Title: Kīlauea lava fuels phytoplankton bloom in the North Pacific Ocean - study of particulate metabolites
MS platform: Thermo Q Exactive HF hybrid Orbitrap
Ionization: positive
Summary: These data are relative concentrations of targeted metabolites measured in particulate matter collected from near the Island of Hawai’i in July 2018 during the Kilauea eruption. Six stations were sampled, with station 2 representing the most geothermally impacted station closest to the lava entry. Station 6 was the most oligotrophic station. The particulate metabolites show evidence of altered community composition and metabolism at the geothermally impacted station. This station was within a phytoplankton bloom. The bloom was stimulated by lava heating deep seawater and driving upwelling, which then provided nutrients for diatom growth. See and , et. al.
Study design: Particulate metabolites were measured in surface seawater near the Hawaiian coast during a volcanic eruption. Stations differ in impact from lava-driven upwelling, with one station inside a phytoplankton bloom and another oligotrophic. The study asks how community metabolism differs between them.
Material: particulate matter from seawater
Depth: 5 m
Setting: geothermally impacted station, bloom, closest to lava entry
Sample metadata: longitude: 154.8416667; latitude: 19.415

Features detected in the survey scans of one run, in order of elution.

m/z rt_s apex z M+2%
115.0603 755 3.8e4 - -
102.0414 758 5.6e4 - -
111.0206 758 4.5e5 - -
130.5334 758 3.3e5 - -
102.0917 758 9.5e4 - -
190.9826 758 4.3e4 - -
303.8838 759 1.4e5 - -
170.4693 759 7.7e4 - -
188.5635 760 1.1e5 - -
228.9332 760 7.8e4 - -
197.0202 760 4.9e4 - -
111.5223 760 4.3e4 - -
124.0413 760 9.4e4 - -
95.0496 761 7.5e4 - -
146.5187 761 5.1e4 - -
297.2790 762 1.1e5 1 -
95.0496 762 7.4e4 - -
102.0412 762 5.5e4 - -
144.9935 762 5.0e4 - -
111.5380 762 4.4e4 - -
122.5565 762 4.0e4 - -
103.9559 762 2.5e5 - -
674.4632 762 4.8e5 1 10
124.0871 762 3.1e5 - -
657.4367 762 7.8e4 1 -
601.3738 762 6.0e4 1 -
679.4185 762 5.2e4 - -
360.3109 762 3.9e4 - -
545.3116 763 9.9e4 1 -
215.0895 763 9.2e4 - -
244.1908 764 4.0e4 - -
384.3474 764 2.7e5 1 -
338.3418 764 2.4e5 1 -
102.0258 764 3.8e4 - -
228.1959 764 1.2e5 - -
102.0917 764 1.0e5 - -
111.0206 766 3.6e5 - -
144.9951 766 5.0e4 - -
222.6097 766 4.8e4 - -
188.5635 767 9.9e4 - -
102.0272 767 4.9e4 - -
535.8386 767 4.5e4 - -
111.0206 767 3.9e5 - -
102.0917 769 8.4e4 - -
122.5566 769 4.3e4 - -
211.9876 769 5.8e4 - -
102.0917 770 8.5e4 - -
102.0274 771 6.1e4 - -
123.0406 771 6.8e5 - -
91.0296 771 1.4e5 - -
102.0411 771 5.9e4 - -
144.9708 771 5.7e4 - -
197.0202 772 4.6e4 - -
103.9559 772 2.4e5 - -
474.3136 772 1.1e5 1 -
124.0415 772 8.7e4 - -
222.6111 773 4.8e4 - -
131.0351 773 3.8e4 - -
215.9801 774 2.4e5 - -
102.0918 775 8.7e4 - -
111.0206 776 3.9e5 - -
123.0406 776 6.1e5 1 -
371.3158 776 5.3e4 1 -
102.0277 777 5.9e4 - -
122.5387 777 4.4e4 - -
111.5220 777 4.4e4 - -
143.0605 778 2.8e5 - -
111.0206 779 4.1e5 - -
156.9907 779 1.1e5 - -
197.0202 779 4.2e4 - -
535.8388 779 1.4e5 - -
494.8121 779 1.1e5 - -
124.0413 779 7.6e4 - -
144.9938 779 4.5e4 - -
102.0273 780 5.1e4 - -
144.9707 780 4.8e4 - -
215.9801 781 2.4e5 - -
131.0351 781 4.1e4 - -
197.0201 781 4.3e4 - -
111.5222 781 4.3e4 - -
111.0206 782 3.4e5 - -
188.5635 783 7.2e4 - -
144.9684 783 4.8e4 - -
216.9397 783 2.5e5 - -
103.9559 783 2.5e5 - -
144.9954 783 4.1e4 - -
293.9305 784 4.6e4 - -
124.0414 784 7.6e4 - -
111.0206 784 3.7e5 - -
105.0451 785 1.1e5 - -
111.0206 786 3.5e5 - -
197.0197 786 3.9e4 - -
123.0406 787 6.0e5 - -
391.2844 787 3.6e5 1 -
103.9559 787 2.3e5 - -
111.5380 787 4.1e4 - -
211.9844 787 1.5e5 - -
91.0296 787 1.3e5 - -
144.9707 787 5.1e4 - -
122.5385 787 3.8e4 - -
199.9881 788 3.8e5 1 -
535.8387 788 1.5e5 - -
494.8119 788 1.5e5 - -
228.9332 788 7.8e4 - -
197.0200 788 3.8e4 - -
124.0413 788 7.1e4 - -
224.9714 789 4.8e4 - -
105.0451 789 1.2e5 - -
144.9708 790 5.5e4 - -
102.0276 790 4.9e4 - -
122.5384 790 4.1e4 - -
215.9800 792 2.5e5 - -
197.0201 792 4.3e4 - -
111.0206 793 3.9e5 - -
103.9559 794 2.4e5 - -
91.0296 794 1.4e5 - -
102.0415 794 4.7e4 - -
111.5222 795 4.0e4 - -
102.0260 798 4.0e4 - -
199.9881 798 2.9e5 1 -
111.0206 799 3.8e5 - -
535.8387 799 1.4e5 - -
156.9907 799 1.1e5 - -
494.8120 799 9.2e4 - -
197.0200 800 4.1e4 - -
214.9426 800 3.6e5 - -
103.9559 800 2.6e5 - -
222.6097 800 4.4e4 - -
102.0918 801 9.7e4 - -
103.9559 802 2.3e5 - -
105.0451 803 1.2e5 - -
188.5635 803 6.9e4 - -
144.9953 803 5.5e4 - -
102.0410 803 5.1e4 - -
122.5564 803 4.0e4 - -
111.0206 804 3.7e5 - -
199.9881 804 2.5e5 - -
124.0413 804 8.2e4 - -
123.0406 805 6.2e5 - -
199.9881 806 2.5e5 - -
215.9800 806 2.4e5 - -
111.0206 807 3.5e5 - -
102.0275 807 4.6e4 - -
199.9881 808 2.6e5 1 -
103.9559 808 2.3e5 - -
95.0496 809 5.5e4 - -
111.5222 809 4.0e4 - -
419.3158 810 4.5e4 - -
222.6112 810 4.4e4 - -
102.0414 810 3.9e4 - -
111.0206 811 3.6e5 - -
103.9559 811 2.4e5 - -
91.0296 812 1.3e5 - -
235.8689 812 6.4e4 - -
103.9559 813 2.4e5 - -
218.9368 816 5.0e4 - -
231.8748 817 1.8e5 - -
199.9881 818 2.2e5 - -
102.0275 818 3.9e4 - -
91.0296 819 1.4e5 - -
124.0412 819 7.4e4 - -
340.8155 819 4.1e4 - -
102.0410 820 4.3e4 - -
111.5222 821 4.1e4 - -
222.6115 821 4.0e4 - -
199.9881 822 2.2e5 - -
111.0206 823 3.6e5 - -
131.0350 823 4.3e4 - -
111.0206 825 3.3e5 - -
123.0406 825 5.8e5 - -
111.0206 826 3.5e5 - -
105.0451 826 1.1e5 - -
477.2931 828 9.5e4 1 -
494.3197 828 7.0e4 1 -
102.0273 829 4.0e4 - -
131.0350 829 4.0e4 - -
103.9559 831 2.5e5 - -
144.9935 832 5.0e4 - -
111.0206 832 3.6e5 - -
531.4084 833 8.1e4 1 -
199.9882 835 2.0e5 - -
105.0451 836 1.2e5 - -
91.0296 836 1.3e5 - -
111.0206 837 3.2e5 - -
215.9800 837 2.1e5 - -
215.0895 838 9.4e4 - -
103.9559 838 2.4e5 - -
124.0413 838 7.2e4 - -
111.0206 839 3.5e5 - -
188.5635 839 6.7e4 - -
95.0496 840 5.7e4 - -
199.9881 840 2.0e5 - -
289.8334 841 9.2e4 - -
91.0296 841 1.3e5 - -
111.0205 842 3.6e5 - -
216.0963 842 6.7e4 - -
509.5045 843 7.3e4 1 -
91.0296 843 1.3e5 - -
103.9559 844 2.7e5 - -
124.0413 844 7.3e4 - -
